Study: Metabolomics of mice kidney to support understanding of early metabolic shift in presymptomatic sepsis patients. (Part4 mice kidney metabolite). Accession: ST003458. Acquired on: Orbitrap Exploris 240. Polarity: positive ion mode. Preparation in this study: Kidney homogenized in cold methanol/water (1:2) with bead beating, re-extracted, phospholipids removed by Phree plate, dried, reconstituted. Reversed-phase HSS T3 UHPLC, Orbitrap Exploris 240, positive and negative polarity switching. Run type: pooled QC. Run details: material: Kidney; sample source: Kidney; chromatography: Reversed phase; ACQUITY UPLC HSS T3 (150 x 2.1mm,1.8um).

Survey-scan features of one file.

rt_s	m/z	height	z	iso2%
380	250.681	3.2e5	-	-
380	531.315	2.8e5	-	-
380	104.071	2.3e5	-	-
380	322.174	2.2e5	-	-
380	659.614	1.3e6	2	-
380	295.165	1.2e6	-	-
380	898.431	1.1e6	-	-
380	460.313	9.3e5	-	-
380	659.366	8.3e5	2	-
380	379.712	7.3e5	-	-
380	612.845	6.9e5	2	-
380	381.729	5.1e5	-	-
380	899.233	4.8e5	-	-
380	402.200	4.4e5	-	-
380	834.678	3.9e5	-	-
380	898.232	3.7e5	-	-
380	879.149	3.7e5	-	-
380	453.231	3.5e5	-	-
380	602.992	2.9e5	-	-
380	183.102	2.7e5	-	-
380	606.790	2.7e5	-	-
380	596.790	2.5e5	-	-
380	488.789	2.4e5	-	-
381	259.105	2.0e6	-	-
381	114.091	1.9e6	1	-
381	898.632	9.7e5	-	-
381	899.033	9.1e5	-	-
381	898.832	8.3e5	-	-
381	593.780	7.1e5	2	-
381	557.949	6.6e5	3	-
381	387.272	5.3e5	-	-
381	353.722	4.6e5	-	-
381	633.678	4.2e5	3	-
381	199.144	3.0e5	-	-
381	577.259	2.6e5	-	-
381	662.877	2.4e5	-	-
382	130.159	1.8e6	-	-
382	460.241	1.7e6	-	-
382	573.814	1.6e6	2	-
382	678.340	1.0e6	2	-
382	459.941	9.1e5	3	-
382	292.129	7.6e5	-	-
382	480.769	4.4e5	-	-
382	452.562	3.4e5	-	-
382	172.133	3.0e5	-	-
382	546.269	3.0e5	-	-
382	737.885	2.9e5	2	-
382	781.393	2.7e5	-	-
382	627.590	1.8e6	2	-
382	299.700	1.7e6	2	-
382	627.340	1.6e6	-	-
382	522.291	1.3e6	3	-
382	590.334	1.2e6	3	-
382	726.894	1.1e6	2	-
382	452.255	1.1e6	2	-
382	467.734	7.9e5	-	-
382	821.444	7.9e5	2	-
382	836.117	7.2e5	-	-
382	620.375	7.0e5	-	-
382	435.264	6.3e5	-	-
382	482.222	5.9e5	-	-
382	561.957	5.8e5	3	-
382	503.325	5.8e5	-	-
382	855.418	5.7e5	-	-
382	593.317	5.5e5	-	-
382	547.966	5.5e5	3	-
382	563.851	5.2e5	2	-
382	187.108	5.1e5	-	-
382	836.786	4.8e5	-	-
382	418.891	4.6e5	-	-
382	478.315	4.2e5	-	-
382	395.727	3.8e5	2	-
382	638.319	3.5e5	-	-
382	472.264	3.0e5	3	-
382	696.374	3.0e5	-	-
382	364.701	2.7e5	-	-
382	330.202	2.5e5	-	-
382	597.782	2.3e5	-	-
383	483.293	1.1e6	-	-
383	507.267	1.1e6	2	-
383	654.786	1.1e6	2	-
383	404.193	9.4e5	-	-
383	287.137	8.6e5	-	-
383	617.388	8.1e5	-	-
383	261.127	7.5e5	-	-
383	319.140	7.2e5	-	-
383	346.180	6.7e5	-	-
383	373.245	6.2e5	-	-
383	657.430	6.1e5	-	-
383	617.137	5.7e5	2	-
383	855.218	5.7e5	-	-
383	424.231	5.7e5	-	-
383	424.482	5.5e5	-	-
383	387.224	5.2e5	-	-
383	855.619	4.7e5	-	-
383	659.720	4.5e5	-	-
383	475.612	4.4e5	-	-
383	253.164	4.1e5	-	-
383	443.263	3.5e5	-	-
383	357.171	3.5e5	-	-
383	505.276	3.5e5	-	-
383	707.895	3.3e5	2	-
383	497.235	2.9e5	-	-
383	375.224	2.7e5	-	-
383	645.100	2.6e5	-	-
383	617.890	2.6e5	-	-
384	366.202	1.6e6	1	-
384	272.186	1.1e6	-	-
384	329.150	1.1e6	-	-
384	476.238	1.0e6	-	-
384	505.257	9.7e5	3	-
384	393.746	8.9e5	2	-
384	333.156	8.3e5	-	-
384	475.988	7.7e5	2	-
384	951.471	5.5e5	-	-
384	482.740	4.1e5	-	-
384	628.360	3.9e5	3	-
384	388.184	3.6e5	-	-
384	318.203	3.2e5	-	-
384	757.384	3.0e5	-	-
384	442.764	2.4e5	-	-
384	651.974	2.4e5	-	-
384	379.222	1.6e6	-	-
384	332.218	1.2e6	-	-
384	576.827	9.0e5	2	-
384	354.200	6.7e5	-	-
384	384.887	6.2e5	3	-
384	295.129	5.6e5	-	-
384	532.778	5.5e5	-	-
384	486.779	4.8e5	-	-
384	421.281	3.4e5	-	-
384	484.723	2.5e5	-	-
384	827.075	2.3e5	-	-
385	276.134	1.4e6	-	-
385	610.636	1.2e6	3	-
385	620.892	8.7e5	-	-
385	621.289	7.7e5	-	-
385	485.810	7.5e5	-	-
385	627.320	6.6e5	3	-
385	629.818	6.6e5	2	-
385	720.890	6.4e5	2	-
385	620.643	6.3e5	2	-
385	675.026	5.6e5	3	-
385	163.075	4.2e5	-	-
385	721.140	4.2e5	-	-
385	711.872	3.6e5	2	-
385	609.374	3.1e5	-	-
385	621.334	2.2e5	-	-
386	579.293	1.4e6	2	-
386	306.145	1.2e6	-	-
386	464.287	6.0e5	-	-
386	490.287	5.4e5	-	-
386	660.333	4.6e5	-	-
386	336.192	2.4e5	-	-
386	594.318	2.2e5	-	-
386	429.760	2.2e5	-	-
386	402.233	1.2e6	-	-
386	410.258	6.1e5	-	-
386	474.511	5.9e5	-	-
386	736.076	5.6e5	3	-
386	525.636	5.4e5	3	-
386	520.255	5.0e5	-	-
386	805.474	4.9e5	2	-
386	407.229	4.6e5	-	-
386	686.644	4.5e5	3	-
386	524.598	4.0e5	3	-
386	505.011	4.0e5	-	-
386	584.343	3.1e5	-	-
386	679.672	3.0e5	-	-
386	703.380	2.9e5	-	-
386	552.308	2.9e5	-	-
386	497.739	2.7e5	-	-
386	430.209	2.7e5	-	-
386	564.265	2.3e5	-	-
387	632.011	1.9e6	3	-
387	504.510	1.6e6	-	-
387	324.189	1.5e6	1	-
387	504.260	1.5e6	2	-
387	474.329	1.5e6	-	-
387	780.947	1.4e6	2	-
387	105.033	1.3e6	-	-
387	638.987	1.2e6	3	-
387	346.216	9.9e5	-	-
387	213.160	9.8e5	1	-
387	180.065	8.6e5	-	-
387	423.253	7.6e5	-	-
387	519.628	7.2e5	-	-
387	701.913	6.6e5	1	-
387	474.260	5.7e5	2	-
387	530.273	5.6e5	-	-
387	778.937	5.3e5	-	-
387	423.510	4.9e5	-	-
387	529.335	4.2e5	-	-
387	545.291	3.2e5	-	-
387	389.589	2.6e5	-	-
388	281.150	1.8e6	-	-
388	272.089	1.5e6	-	-
388	564.343	9.9e5	3	-
388	423.759	6.7e5	-	-
388	620.315	5.5e5	-	-
